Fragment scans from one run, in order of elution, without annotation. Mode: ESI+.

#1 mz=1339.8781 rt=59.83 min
strong (>30%): 1322.1836 768.6355 1233.1498 1323.2330 606.5416 1136.7565 772.7892 1280.3347 1083.9358 1276.2739 988.8762 1148.9884
medium (5-30%): 1306.0093 798.8834 1266.3297 958.3165 956.8057 1057.8696 372.0681 355.1304 738.8267 1005.5988 1260.3411 1056.8073 753.2316 1278.9165 998.1387 979.5382

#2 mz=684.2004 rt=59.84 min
strong (>30%): 359.0288 341.0182 355.0701 221.0844 429.0890 225.0430 149.0449
medium (5-30%): 285.0098 239.0949 299.0619 281.0514 400.9851 167.0554 418.9952 223.0635 475.0038
weak (<5%): 266.9991 295.1029 207.0322 415.0374 324.9866 147.0656 342.9973 489.0542 209.0112

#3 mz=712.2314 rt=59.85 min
strong (>30%): 266.2839 294.3149
medium (5-30%): 359.0231 341.0146
weak (<5%): 355.0684 288.3095 671.3346 174.1346 485.1160 91.1034 586.9408

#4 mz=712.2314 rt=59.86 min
strong (>30%): 266.2203 294.2458 593.0168 429.1205
medium (5-30%): 694.5625 695.4314 666.6284 667.5571 587.6442 591.5443 503.2667 267.0948 565.6166 677.5603 537.5101
weak (<5%): 558.5736 665.6495 371.1348 614.7042 693.3738 649.6525 613.6377 635.4958 361.4034 281.0390 354.9667 551.6891 651.1431

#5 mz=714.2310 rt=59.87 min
strong (>30%): 295.3280 266.2793 431.2244 309.3230 696.7341 595.2532 283.3235
medium (5-30%): 655.4728 654.6382 697.5109 378.4098 430.1422 669.0002 695.7461 311.1137 651.6376 667.7428 341.2856 184.0456 644.7798 639.6006 577.8508 573.7831 355.0806 632.4751 600.7148 657.6675 584.4223

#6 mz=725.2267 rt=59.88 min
strong (>30%): 601.6171 364.2728 365.2719 681.5657 666.5974
medium (5-30%): 600.6591 682.5695 627.5851 707.6807 362.2765 361.2778 680.6021 706.7118 579.7334 679.5995 624.5820
weak (<5%): 602.7601 623.6052 665.7548 386.3152 661.8661 605.7300 184.1245 584.5974

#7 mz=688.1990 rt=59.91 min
strong (>30%): 361.0260 357.0672 343.0153 431.0857 433.0851 363.0232 359.0616 362.0257 432.0867 221.0841 360.0284 149.0448 223.0801 358.0675
medium (5-30%): 344.0157 356.0706 225.0430 345.0141 355.0697 342.0175 227.0392 341.0170 151.0414 222.0846 430.0894 241.0914 301.0598 287.0063

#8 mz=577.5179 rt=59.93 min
strong (>30%): 577.5145 265.2043
medium (5-30%): 239.1715 313.2512 247.2075 321.2402
weak (<5%): 503.5017 135.0266 149.1110 151.0611 137.0260 559.5569 123.0330 221.1585 165.0757 163.1314 121.0347 125.0306 265.9704 139.1135 521.5360 303.2224 179.0586

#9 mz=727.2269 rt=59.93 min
strong (>30%): 683.5962 684.6179 602.6200
medium (5-30%): 603.5593 364.2817 365.3672 667.6000 668.6139 629.7100 682.6166 414.3090 586.6653 709.7780 708.8420 390.4292 164.0797 366.3890 685.2312 415.3070 337.3857 626.5869 581.8594 563.6428 433.4778 585.8311
weak (<5%): 564.6422 389.4160 691.8622

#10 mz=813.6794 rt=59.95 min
strong (>30%): 183.9936
medium (5-30%): 628.5730 795.7087 753.5911 185.0210
weak (<5%): 754.6434 794.7625

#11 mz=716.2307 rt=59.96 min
strong (>30%): 575.6160 378.2906 364.3196 698.6129 184.1463
medium (5-30%): 339.3753 653.7351 371.2165 699.6871 284.3555 697.9850 392.4001 357.1580 353.4339 593.5813 670.2689 433.1526 609.3108 309.2855 401.1928 325.3548 185.0972 251.3037 478.2182 597.1174 672.6582 570.5002 391.3224

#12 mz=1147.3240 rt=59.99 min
strong (>30%): 1113.3983 1112.7026 355.1007
medium (5-30%): 429.2086 356.1945 430.3019 1097.3711 653.2343 1130.1504 1111.2170 445.1880 371.2991 536.4154 431.2099 1130.8262 522.3927 341.1284 650.9714 504.3015 373.2087 1096.3727 1036.0825 1074.9012
weak (<5%): 267.0060 505.3086 865.6544 442.1948 343.2051

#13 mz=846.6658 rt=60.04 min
strong (>30%): 184.0730 120.9661 164.0081
medium (5-30%): 683.5953 705.5779 95.0854 124.9999
weak (<5%): 519.2825 105.0701 109.1007 119.0859 107.0855 146.9827 123.1164

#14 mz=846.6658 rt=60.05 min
strong (>30%): 803.5886 705.6469
medium (5-30%): 787.6768 661.6903 723.6904 828.6681 184.0065
weak (<5%): 804.3076 786.6089 788.6873 562.3346 706.6100 684.6447 801.8018

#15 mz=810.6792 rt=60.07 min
strong (>30%): 184.0730
medium (5-30%): 146.9816 627.5305 264.2679 605.5476
weak (<5%): 751.5182 124.9995

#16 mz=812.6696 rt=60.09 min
strong (>30%): 184.0296 627.5933
medium (5-30%): 794.7446 752.5131 753.5785 185.0027
weak (<5%): 628.5780 793.9009 671.7323

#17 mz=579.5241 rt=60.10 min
strong (>30%): 266.1948 265.2004 240.1835 239.1860 267.1966
medium (5-30%): 248.1952 314.3218 322.2718 241.2574 247.2259 505.6167 321.3185 323.2644 249.2642 313.2852 135.0128 504.5187 137.0804 315.2390 151.0593 149.1235 123.1347 221.2019 136.0274 121.0218 166.1837 152.0509 222.1659

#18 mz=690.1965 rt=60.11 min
strong (>30%): 363.0235 149.0447 362.0258 361.0254 345.0131 343.0155 223.0805 151.0413 227.0390 287.0063 344.0155 357.0677
medium (5-30%): 225.0428 288.0066 364.0246 289.0018 241.0915 184.0728 359.0614 226.0426 150.0439 222.0844 365.0202 221.0841 301.0586 358.0658 229.0341 346.0140

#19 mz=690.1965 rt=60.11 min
strong (>30%): 433.0904 435.0882 434.0909 432.1222 431.0741
medium (5-30%): 672.7525 673.6441 345.0155 357.0429 359.0473 358.0487 342.9997 344.0544 430.1158 360.0114 345.9590
weak (<5%): 361.0288 340.3672 655.6895 346.9026 342.0713 184.0420 448.4179 447.2666 356.0450 449.2833 224.0206 657.2313

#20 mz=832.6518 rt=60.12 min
strong (>30%): 774.6949
medium (5-30%): 650.6882 773.7186

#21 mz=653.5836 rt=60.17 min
strong (>30%): 576.5713 380.3073 356.2911 355.3242 379.3065 548.5295
medium (5-30%): 408.3385 636.6025 635.5922 407.3583 263.2263 311.2623 264.2070 608.6972 339.3075 382.3312 297.2362 381.4424 371.3646 575.6747
weak (<5%): 246.2434 245.2361 315.2981 341.3557 618.7484 293.2595 313.3484 547.4192

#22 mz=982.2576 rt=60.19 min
strong (>30%): 355.0706 299.0602 223.0644 359.0291 281.0504 341.0173 433.2290 225.0429
medium (5-30%): 285.0069 494.7163 420.7961 905.8243 927.9667 727.7241 421.8125 97.1144 870.0907 681.9822 798.8945 147.0008 565.1100 217.8104

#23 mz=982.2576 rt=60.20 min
strong (>30%): 355.0060 445.0385 371.0459 280.9671 340.9343 429.0448 519.1694
medium (5-30%): 266.9642 503.0111 433.2760 431.0283 298.9281 324.9865 297.0461 250.9088 964.8315 265.0766 248.9427 415.0928 963.9805
weak (<5%): 521.0063 592.9314 429.9603 355.9559 505.2331 595.0016 222.9683 446.0719

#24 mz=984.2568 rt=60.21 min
strong (>30%): 371.0314 355.0608 356.0237 431.0918 373.0555 281.0070 445.0773 447.1258 357.0004 446.1701 429.1078 430.1196 266.9787 341.0309 372.0893
medium (5-30%): 521.2019 282.0428 250.9262 282.9817 519.2767 343.0476 520.1323 342.0709 268.0385 297.0222 268.9168 324.9385 965.9153

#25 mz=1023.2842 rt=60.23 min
strong (>30%): 1005.9749 373.4407 387.1393 959.7639 907.8997 715.7194
medium (5-30%): 815.7810 835.7439 1004.9194 517.5321 502.9644 916.0151 1006.9680 963.0637 990.7776 942.9150 921.8326 337.2004 931.8138 979.9064 575.6902 657.5948 723.7190 811.6100 784.9036 964.4633 902.6357 412.4671

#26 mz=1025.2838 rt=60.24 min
strong (>30%): 1025.2905 551.6370 1007.9186 995.8679 976.9033 1009.3448 904.8894 407.4448 822.5178 979.1917 712.5369 989.0781
medium (5-30%): 970.8263 914.1456 912.0673 578.3647 442.3606 992.5122 540.2648 758.3201 862.5944 818.1605 464.3252 612.1334 768.7878 890.0828 894.7867 222.0988

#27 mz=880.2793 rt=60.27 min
strong (>30%): 237.0791
medium (5-30%): 238.0797 239.0755 311.0982 163.0604
weak (<5%): 313.0952 223.0639

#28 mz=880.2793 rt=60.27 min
strong (>30%): 831.3270
medium (5-30%): 830.6818 237.0755
weak (<5%): 238.0887 239.0752 609.2996 829.6581

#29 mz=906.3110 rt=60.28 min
strong (>30%): 829.3236
medium (5-30%): 429.0837 888.7939 506.4755 355.1396 828.1409 887.6890 846.9993 341.1293 870.8387 846.0159
weak (<5%): 237.1264 622.2235 830.9000 607.3506 504.3810 267.1369 649.0590 294.9348 561.4832 576.9020 627.5793 685.9694 721.6095 562.3406 608.4171 587.4786 701.0194

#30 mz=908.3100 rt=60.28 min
strong (>30%): 831.3021
medium (5-30%): 848.7709 429.1291 355.1097 445.2471 371.1006 490.3993 889.8922 280.9526 341.1534 890.8302 873.0028 431.0717 830.5377 859.4299 849.7544 826.8473 430.0436 503.2513 863.5579 847.9253 519.1526 357.1397 207.1278 239.1391 604.5441 664.6414 276.2871

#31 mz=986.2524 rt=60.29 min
strong (>30%): 447.1360 281.1001 357.1252 446.1939 356.1058 373.1251 372.1464 283.0286 371.0981 448.1889 341.1061 355.0785 342.1497 344.0728 520.3942 343.0932 449.1679 429.1389 445.1748 358.0723 431.2046 267.2516 282.1529 269.0357
medium (5-30%): 432.1427 374.1553 968.9838 430.3661

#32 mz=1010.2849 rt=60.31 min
strong (>30%): 371.0585 445.3208 355.1479 992.1549 341.0400
medium (5-30%): 266.9871 429.1649 519.0652 281.0753 433.3589 324.9491 503.2011 951.9243 728.6364 729.6605 595.1631 377.3311 285.0708 251.0051 434.3065 666.2730 607.6926 241.1625 688.9443 359.0774 753.6680 553.4270 542.7017

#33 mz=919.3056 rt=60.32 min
strong (>30%): 901.3643 795.8395 621.2914 814.3534 873.9540
medium (5-30%): 836.9220 309.2415 859.8901 901.9764 635.4547 837.9806 532.8801 697.7910 251.2753 822.8563 734.5472 661.5236 733.5779 840.1510 820.7437 559.5017 473.2004 305.2865 772.8933 685.6520 381.3102 885.9686 670.1934

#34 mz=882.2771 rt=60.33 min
strong (>30%): 237.0788 239.0754 238.0793
medium (5-30%): 240.0766
weak (<5%): 313.0957 163.0602 311.0975 241.0710 312.0989 223.0630

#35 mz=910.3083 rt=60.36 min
strong (>30%): 833.3575 649.7065 850.7377
medium (5-30%): 893.0986 650.7648 891.9775 797.7886 832.0905 851.8279 429.2227 523.3809 356.0765 874.8307 207.1941 306.0588 477.2552 343.1360 864.9052 237.0715 849.7893 373.0846 492.4549 628.6958 532.6091 430.1136 447.1194 788.4440 601.9108

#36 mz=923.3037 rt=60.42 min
strong (>30%): 846.5913 905.9402 905.0093 283.2511 691.6329 543.5270 782.7341 771.8389 738.4072 836.0688 698.8125 321.1193 818.8943 891.2539 586.6373 503.9511 862.7904
medium (5-30%): 825.6550 534.4816 647.5404 666.3688 780.5688 577.3289 761.6831 699.9679 874.4055 734.7184 386.1154

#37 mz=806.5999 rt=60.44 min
strong (>30%): 446.3664 665.6447 392.3282
medium (5-30%): 788.6914 415.3683 420.3788 361.3035 390.3226 421.3733 418.3427 184.0381 417.3794 387.3044 422.4354
weak (<5%): 762.6346 446.9699 386.3053 787.7821 389.3567 666.3729

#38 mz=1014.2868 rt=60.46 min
strong (>30%): 996.0928 431.1801 503.1322 430.0995 979.4199 996.8955 446.1462 649.6028 447.1788 283.1861 965.5042 373.1700 357.1479 342.0966 266.9554 955.8793 371.1938 356.0047 445.2166 372.3779 954.1993 505.1354 345.1591
medium (5-30%): 978.1124 343.1453 605.5270 440.5063 281.0589

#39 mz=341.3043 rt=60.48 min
strong (>30%): 285.2473 341.3027 267.2541 97.1004 95.0740
medium (5-30%): 109.0926 81.0572 111.0596 123.0660 137.0553 83.1145 249.3043 85.1184 266.2114 151.1588 125.0422 265.2612 179.1693 323.2578
weak (<5%): 326.0172 324.9699 248.3040 165.1210 153.1476 281.3300 139.0502 121.0349 193.1791

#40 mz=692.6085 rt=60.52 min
strong (>30%): 551.5804 647.6729 674.6871 184.0572
medium (5-30%): 673.9001 341.3748 342.3337 409.3893 343.3947 675.5996 549.6572 656.8108 629.6317 552.3047 633.6711 657.7782 436.3676 362.2018 646.9267 376.3470 353.2654 347.2632 468.9074 534.1079 483.3166 658.7397 594.5488 411.4266

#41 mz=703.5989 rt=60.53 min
strong (>30%): 183.9977 364.2557 685.6522 365.2514
medium (5-30%): 391.3285 390.3023 340.3106 339.3106
weak (<5%): 314.3517 605.5179 313.3063 686.6378 643.5498 392.4468

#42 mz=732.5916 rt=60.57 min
strong (>30%): 591.5811
medium (5-30%): 183.9999 393.2842 392.3182 394.2880 714.6387 365.2588
weak (<5%): 364.2819 340.2637 592.3286 366.2489 339.2697 341.2852

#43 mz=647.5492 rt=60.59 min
strong (>30%): 629.6058 288.2178 342.3254 287.2298 343.3186 289.2296
medium (5-30%): 341.3076 270.2076 362.2425 269.2221 363.3057 203.1453 204.1331 361.3005 271.1705 628.7352
weak (<5%): 189.1571 260.1994 344.2382 630.6917 190.1823 591.5157 205.1348 175.1683 259.1852

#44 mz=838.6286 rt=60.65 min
strong (>30%): 184.0354 653.6227 778.6547
medium (5-30%): 779.6371 780.6572 654.6168 777.7747 652.7786
weak (<5%): 820.7329 655.5562 791.6053 651.6299

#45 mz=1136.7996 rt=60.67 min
strong (>30%): 1118.7885
medium (5-30%): 632.6572 956.9153
weak (<5%): 650.6941 794.8608 974.8502 1101.3579

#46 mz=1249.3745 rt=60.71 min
strong (>30%): 355.1646 429.0980 1187.1940 1186.5820 503.1589 431.1162 430.1440 342.1107 371.2198 505.0888 267.0138
medium (5-30%): 341.0345 283.9503 446.7731 853.8716 514.4923 280.8648 324.8532 947.3582 268.9531 1121.8977 283.1451 504.2001 326.0211 356.0020 1011.1617 268.0514

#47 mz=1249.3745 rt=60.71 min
strong (>30%): 429.1518 503.1644 355.1156 430.1187 341.1152 1186.6017 504.2114 325.0524 280.9722 371.0336 1185.6089
medium (5-30%): 372.1236 356.3741 369.0464 519.1998 1074.9938 445.0337 267.1190 282.1051 1106.8481 965.9792 446.1494 964.1366 743.9712 726.2196 341.9959 385.0082 359.2274

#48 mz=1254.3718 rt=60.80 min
strong (>30%): 1191.3402 430.1341 431.0560 429.3175 433.1323 357.1906 341.0104 356.1289 373.0859 359.2354 355.3418
medium (5-30%): 508.0990 432.1866 505.1831 801.8247 503.1197 298.9840 507.1766 1007.0597 1201.0093 1236.2264 1190.0072 419.9435 788.3765 504.1912 327.6930 281.0490 345.1431

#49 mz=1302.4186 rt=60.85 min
strong (>30%): 1284.2954 1179.6348 1186.0435 995.0032 632.5333 1267.1578 1241.1665 995.8289 621.7388 1011.1819 1258.3800 1197.3770 1259.0709
medium (5-30%): 963.7789 829.6428 1061.2687 568.4406 689.6113 429.6654 1012.4490 844.5963 506.2139 326.9540 1178.1487 540.5408 747.9310 807.1157

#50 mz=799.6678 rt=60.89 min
strong (>30%): 184.0310
medium (5-30%): 781.7318 658.6630
weak (<5%): 184.8499 657.6665

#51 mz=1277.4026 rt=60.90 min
strong (>30%): 1261.1494 1168.2014 356.0262 887.5750 1219.2465 1243.2526 325.1026 492.0936 917.4948 280.9780 815.7595 675.2249 1262.4287 406.0555 910.8129 1055.6661 1183.3124
medium (5-30%): 683.3237 415.1113 445.0357

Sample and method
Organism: Mus musculus
Acquired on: LTQ Orbitrap Velos Pro
Study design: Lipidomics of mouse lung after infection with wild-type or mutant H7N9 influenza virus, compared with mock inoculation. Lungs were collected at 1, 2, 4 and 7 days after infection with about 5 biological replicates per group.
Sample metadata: time: 7 days; method: lipidomics LC-MS/MS positive mode, LTQ Orbitrap Velos Pro; material: lung
Dataset: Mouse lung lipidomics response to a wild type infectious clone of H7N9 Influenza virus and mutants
